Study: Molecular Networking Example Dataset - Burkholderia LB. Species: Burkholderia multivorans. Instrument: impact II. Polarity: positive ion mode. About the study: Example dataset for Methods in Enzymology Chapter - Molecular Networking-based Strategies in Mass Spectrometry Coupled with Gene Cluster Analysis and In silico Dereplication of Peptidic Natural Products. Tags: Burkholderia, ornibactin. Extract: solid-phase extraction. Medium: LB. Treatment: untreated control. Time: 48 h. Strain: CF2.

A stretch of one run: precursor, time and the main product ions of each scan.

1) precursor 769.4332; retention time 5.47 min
155.081 17
229.155 100
230.157 15
302.150 9
376.224 7
468.247 4
530.298 89
567.313 5
680.398 6

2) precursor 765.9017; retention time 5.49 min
70.065 5
127.086 5
155.081 17
229.154 100
230.158 12
302.150 8
337.224 7
365.219 8
376.223 6
530.298 89
594.324 8

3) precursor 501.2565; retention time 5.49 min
70.065 27
133.060 4
155.082 5
183.149 5
213.087 10
230.113 100

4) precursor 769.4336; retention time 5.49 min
70.065 5
127.087 5
155.081 17
229.154 100
230.158 16
302.150 9
376.223 6
530.297 81
567.313 5
680.399 5

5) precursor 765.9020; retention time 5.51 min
70.065 5
120.081 4
127.087 5
155.082 18
229.155 100
230.159 13
302.151 9
337.224 8
365.219 9
376.224 6
530.299 75
594.326 7

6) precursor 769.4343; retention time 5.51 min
70.065 4
127.087 5
155.082 19
229.155 100
230.158 17
302.151 8
376.225 6
530.298 77
567.316 5
680.399 5

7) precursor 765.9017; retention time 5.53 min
70.065 5
127.087 5
155.082 19
229.155 100
230.158 12
302.150 10
337.224 8
365.219 9
376.223 6
530.298 74
594.325 7

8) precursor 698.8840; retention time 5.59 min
70.065 23
133.060 6
155.083 4
183.150 12
211.144 6
213.087 8
230.114 97
245.129 4
297.192 4
337.224 11
365.219 9
396.261 6
559.327 4
698.886 100

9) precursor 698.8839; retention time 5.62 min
70.065 23
133.061 5
155.082 5
183.150 10
211.145 10
213.087 7
226.119 8
230.114 89
263.149 4
337.224 10
391.198 6
698.885 100

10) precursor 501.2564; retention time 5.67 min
70.065 29
120.081 5
133.061 5
136.076 5
155.082 10
183.149 8
213.087 10
230.113 100
231.116 11
233.129 6
245.128 4
261.123 5
337.223 5
501.258 6

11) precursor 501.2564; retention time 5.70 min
70.065 29
120.080 4
133.060 4
136.076 5
155.081 11
183.149 8
213.087 10
230.113 100
231.116 11
233.128 6
261.123 5
337.224 5
501.258 5

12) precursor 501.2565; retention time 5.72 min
70.065 29
120.080 4
133.060 5
136.075 6
155.081 11
183.149 8
213.086 10
230.113 100
231.116 11
233.128 6
261.123 5
337.223 5
501.258 5

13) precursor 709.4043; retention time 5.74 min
70.065 10
101.071 5
215.139 100
230.114 5
316.187 11
332.196 5
340.162 6
453.247 13
538.336 5
545.294 4
566.331 35
700.401 4
709.407 26

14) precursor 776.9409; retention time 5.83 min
70.066 8
211.143 34
229.154 93
230.157 15
324.227 15
337.224 11
365.218 13
552.374 100

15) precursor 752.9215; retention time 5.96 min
70.065 19
197.129 6
211.144 9
215.139 100
226.119 15
296.197 11
316.187 17
340.163 22
360.192 28
425.251 5
453.248 14
552.377 6
653.360 43
752.922 61

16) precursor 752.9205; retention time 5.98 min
70.065 16
211.145 8
215.139 100
226.119 15
296.198 9
316.188 12
340.162 20
360.192 25
425.254 7
453.249 16
456.282 6
653.364 48
751.371 10
752.921 63

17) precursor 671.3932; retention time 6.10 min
70.065 12
120.081 5
183.149 14
211.144 30
229.154 100
233.128 8
261.124 8
286.176 12
324.227 11
342.238 5
383.229 34
552.374 77

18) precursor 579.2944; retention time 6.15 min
70.065 40
120.080 6
167.081 7
185.093 4
229.155 100
440.249 11
570.782 14
579.294 38

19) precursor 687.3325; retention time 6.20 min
70.065 20
167.082 7
185.092 4
212.105 14
217.083 15
229.156 100
288.119 11
440.252 23
534.221 7
687.334 49

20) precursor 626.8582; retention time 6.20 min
70.065 22
104.053 8
120.081 8
147.076 27
183.149 5
211.144 6
226.156 13
244.130 85
626.861 100

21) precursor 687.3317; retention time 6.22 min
70.065 23
86.097 5
167.083 7
183.149 5
212.103 17
217.082 21
229.155 100
288.119 11
309.147 5
440.252 28
534.222 9
619.273 6
678.824 5
687.333 57

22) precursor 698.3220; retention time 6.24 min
70.065 21
183.150 8
189.087 7
217.082 33
229.155 52
230.158 8
288.120 7
698.324 100

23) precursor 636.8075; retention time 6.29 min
70.065 42
159.076 13
183.149 13
185.092 7
212.103 17
229.154 100
263.139 22
309.147 6
343.199 5
440.250 25
534.221 9
628.302 6
636.809 45

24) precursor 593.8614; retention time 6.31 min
70.065 16
147.076 17
226.118 12
244.129 100
325.187 12
593.862 15

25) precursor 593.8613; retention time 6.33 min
70.065 17
86.096 4
147.076 19
211.144 4
226.119 11
244.129 100
325.187 12
593.862 15

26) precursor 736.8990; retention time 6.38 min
70.065 21
120.081 5
133.061 4
183.149 10
213.123 14
217.132 5
230.113 100
245.128 7
337.223 12
365.220 8
735.393 5
736.899 96

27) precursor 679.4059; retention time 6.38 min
70.065 10
116.070 4
183.149 5
213.123 100
679.406 7

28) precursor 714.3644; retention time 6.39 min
70.065 21
120.081 4
147.076 16
183.149 18
211.144 25
230.114 19
244.130 100
324.229 5
413.278 8
714.365 32

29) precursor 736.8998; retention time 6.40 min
70.065 21
116.071 5
133.060 4
183.150 10
213.124 13
217.133 6
230.114 100
245.127 7
337.223 9
736.901 99

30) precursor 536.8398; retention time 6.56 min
70.065 38
120.080 9
129.102 7
147.076 19
183.149 15
211.145 16
217.134 4
229.154 9
244.129 100
308.197 10
407.266 9

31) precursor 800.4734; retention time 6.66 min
70.065 20
110.071 9
147.076 11
183.149 27
211.143 26
221.103 14
229.155 66
244.129 71
249.098 45
334.187 13
362.182 76
459.234 9
475.270 9
800.466 100

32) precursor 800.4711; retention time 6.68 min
70.065 16
110.071 14
147.076 9
183.149 30
211.144 28
221.103 13
229.155 71
244.129 60
249.098 41
334.189 13
362.182 82
440.251 7
475.267 11
800.467 100

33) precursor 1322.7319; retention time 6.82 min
397.245 5
455.264 3
468.321 1
496.313 14
583.325 7
593.364 3
827.427 34
926.498 3
950.568 3
1078.627 6
1322.733 100

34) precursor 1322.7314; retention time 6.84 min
397.245 6
455.266 4
468.318 2
496.313 15
583.325 8
593.367 3
827.429 35
926.497 3
950.571 3
1078.627 6
1322.734 100

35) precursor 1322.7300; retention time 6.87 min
298.178 1
397.246 6
455.266 3
496.314 15
583.326 7
593.367 2
827.430 29
1078.632 6
1322.737 100

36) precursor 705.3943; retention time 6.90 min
70.065 21
120.080 6
183.149 10
211.143 8
230.114 100
337.223 7
409.280 5
703.866 10
705.394 35

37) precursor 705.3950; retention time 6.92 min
70.065 18
183.148 8
211.144 7
230.114 100
245.125 5
310.212 6
365.219 6
705.396 28

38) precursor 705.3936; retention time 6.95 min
70.065 20
86.097 4
183.148 9
211.144 8
230.114 100
310.211 8
705.394 30

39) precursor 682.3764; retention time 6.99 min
70.065 18
147.076 14
211.145 5
226.155 11
229.155 7
244.129 100
342.182 4
440.251 5
682.375 32

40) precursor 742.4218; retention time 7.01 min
70.065 32
183.149 16
211.143 24
229.155 13
233.128 100
261.123 55
324.227 10
376.187 51
441.308 12
742.417 57

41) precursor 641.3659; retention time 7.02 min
70.065 36
147.112 3
183.149 52
211.143 45
244.165 30
340.187 10
488.285 10
641.365 100

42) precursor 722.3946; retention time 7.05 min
70.065 25
171.113 13
199.108 19
211.144 18
230.113 64
245.127 4
296.197 12
298.176 32
337.223 5
344.181 12
369.248 6
397.246 18
399.259 7
722.394 100

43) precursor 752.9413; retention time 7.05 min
70.065 11
183.149 6
211.144 8
229.154 8
263.138 25
326.206 9
360.192 100
751.435 8

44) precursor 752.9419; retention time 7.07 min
70.065 9
211.144 7
229.155 5
263.139 28
360.192 100
751.436 4

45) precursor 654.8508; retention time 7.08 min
70.065 22
110.072 19
136.076 15
183.150 22
211.145 21
229.155 12
233.127 7
261.125 8
354.182 4
382.189 6
652.842 10
654.853 100

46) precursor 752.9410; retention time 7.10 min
70.065 6
211.144 4
263.139 25
360.192 100
751.434 5
752.943 17

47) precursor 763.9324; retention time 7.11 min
70.065 22
183.149 22
211.145 18
244.130 21
341.182 5
360.193 45
707.393 14
761.394 10
762.408 10
763.933 100

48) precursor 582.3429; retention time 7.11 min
70.065 22
127.087 5
147.077 18
183.149 12
211.144 13
217.133 5
244.129 100
310.215 8
553.336 10
582.345 11

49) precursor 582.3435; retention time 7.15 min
70.065 18
127.086 6
147.076 18
183.149 12
211.144 13
227.103 5
244.129 100
310.213 9
553.336 11
582.345 8

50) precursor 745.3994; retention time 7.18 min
70.065 30
155.081 11
211.144 9
227.105 5
229.154 78
233.127 17
286.177 16
383.230 30
745.397 100

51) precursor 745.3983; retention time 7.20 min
70.065 25
155.081 8
211.144 9
217.134 9
227.103 5
229.154 64
244.128 11
286.176 12
383.229 26
745.397 100

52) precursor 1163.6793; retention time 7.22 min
183.149 2
211.144 4
244.129 32
310.212 7
399.205 3
440.250 20
553.335 6
611.355 6
724.438 12
920.558 9
1163.681 100

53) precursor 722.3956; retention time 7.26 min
70.065 9
171.113 12
197.128 12
199.108 21
227.103 7
229.155 5
296.197 16
298.177 34
344.181 11
369.250 6
397.245 23
474.744 3
496.314 5
722.396 100

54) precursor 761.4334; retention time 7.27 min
70.065 29
126.055 7
183.149 31
211.144 28
230.113 55
263.140 33
360.192 100
707.390 30
753.443 11

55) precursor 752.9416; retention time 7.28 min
70.065 4
263.139 26
360.192 100
752.942 12

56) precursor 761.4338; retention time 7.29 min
70.065 30
183.149 28
197.128 5
211.144 28
230.113 62
263.139 32
360.192 100
707.392 28

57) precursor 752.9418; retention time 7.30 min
70.065 5
263.139 26
360.191 100
361.195 22
752.941 12

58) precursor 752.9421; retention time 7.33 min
70.065 4
263.138 26
360.191 100
361.194 23
459.260 4
752.940 12

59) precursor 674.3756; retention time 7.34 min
70.065 22
110.070 16
136.075 15
183.149 20
211.143 19
217.133 13
229.155 11
233.128 12
245.127 6
261.122 14
455.235 4
615.359 6
672.376 6
674.374 100

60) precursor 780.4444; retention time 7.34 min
70.065 12
183.149 5
229.155 10
245.112 100
360.191 8
780.443 50

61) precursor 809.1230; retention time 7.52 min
70.065 14
101.071 5
183.149 6
197.128 7
215.138 11
230.114 40
245.113 100
342.183 6
360.193 7
455.267 6
566.329 9
583.325 11
807.435 18
809.123 54

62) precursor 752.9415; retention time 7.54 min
70.065 6
263.139 28
360.191 100
752.941 18

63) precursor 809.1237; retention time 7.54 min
70.065 12
169.133 5
211.143 5
215.139 14
230.113 47
245.113 100
296.197 5
342.181 8
455.266 5
566.329 10
583.323 11
799.971 5
807.439 17
809.123 62

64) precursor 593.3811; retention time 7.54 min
70.065 24
86.097 5
147.076 17
183.149 15
211.144 22
229.154 47
244.129 100
254.149 12
310.212 9
324.228 4
367.233 5
439.290 14
593.382 17

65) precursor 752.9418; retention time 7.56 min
70.065 8
211.144 4
229.154 5
263.138 32
360.191 100
752.941 16

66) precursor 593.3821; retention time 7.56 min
70.065 18
86.096 4
147.076 18
183.149 11
211.144 21
229.154 28
244.129 100
254.149 8
310.212 9
324.230 5
421.280 4
439.291 7
593.383 16

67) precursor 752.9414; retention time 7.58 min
70.065 11
183.150 4
211.143 5
229.154 7
263.139 34
360.192 100
751.432 4
752.941 21

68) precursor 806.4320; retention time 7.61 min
70.065 17
183.150 6
211.144 6
215.139 19
230.114 100
245.114 90
342.182 10
365.220 7
455.266 7
566.330 9
583.325 13
594.325 7
611.354 9
799.466 5

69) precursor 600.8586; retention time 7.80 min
70.065 30
110.071 10
155.082 20
215.139 5
229.155 83
251.150 5
348.203 8
600.861 100

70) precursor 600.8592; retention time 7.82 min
70.065 27
110.071 10
155.081 19
215.138 4
223.154 3
229.155 74
251.150 6
348.204 7
392.230 4
600.861 100

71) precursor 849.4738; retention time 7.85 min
70.065 8
197.129 10
227.103 12
229.155 6
344.181 38
453.247 9
566.330 15
799.470 5
849.475 100

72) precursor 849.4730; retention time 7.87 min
70.065 8
169.134 9
197.129 8
227.103 9
230.115 6
296.197 9
340.162 3
344.182 43
391.235 4
453.245 8
566.330 12
799.970 5
842.148 7
849.473 100

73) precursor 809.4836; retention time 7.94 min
70.065 8
120.081 5
211.143 4
229.155 14
245.115 17
376.223 12
473.277 100
809.485 44

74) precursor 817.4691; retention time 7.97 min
70.066 13
183.149 9
230.114 100
594.326 5
817.473 39

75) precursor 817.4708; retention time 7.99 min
70.065 16
211.142 9
230.113 100
594.323 6
817.472 42

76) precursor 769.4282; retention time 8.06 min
70.065 15
155.081 6
211.144 7
245.113 100
344.182 7
710.419 16

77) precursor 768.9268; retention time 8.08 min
70.065 10
211.145 5
245.113 100
310.212 5
344.182 6
583.325 8
710.423 14

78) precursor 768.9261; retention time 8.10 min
70.065 14
183.148 5
245.113 100
310.213 5
344.182 6
583.323 9
710.422 18
767.423 10
768.924 41

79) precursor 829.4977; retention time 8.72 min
70.065 12
199.108 13
227.103 39
229.117 10
245.114 9
344.182 100
454.232 4

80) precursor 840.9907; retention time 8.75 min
211.144 100
227.103 14
310.214 20
344.183 41

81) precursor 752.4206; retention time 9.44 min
70.065 9
155.081 31
229.154 100
530.297 52

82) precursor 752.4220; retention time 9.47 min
229.154 18
376.258 100
530.295 10

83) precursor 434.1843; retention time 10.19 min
119.085 100
124.991 8
135.080 28
144.026 9
166.038 12
185.012 9
300.110 13
367.148 20
415.212 11
434.185 8

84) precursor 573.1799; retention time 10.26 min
91.054 26
119.085 100
260.993 4
377.055 12
573.179 33

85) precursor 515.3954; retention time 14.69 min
71.085 5
85.101 8
112.028 34
231.143 50
295.194 25
313.206 16
350.258 100
387.242 22
515.396 43

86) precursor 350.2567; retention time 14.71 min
112.028 43
131.002 100
223.050 18
295.195 70
313.205 43
350.258 93

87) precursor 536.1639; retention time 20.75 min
73.046 26
147.065 54
149.044 34
207.032 9
221.084 11
225.043 7
281.050 100
299.061 54
326.965 14
344.976 9
415.036 9
503.106 26
519.138 18
536.164 13
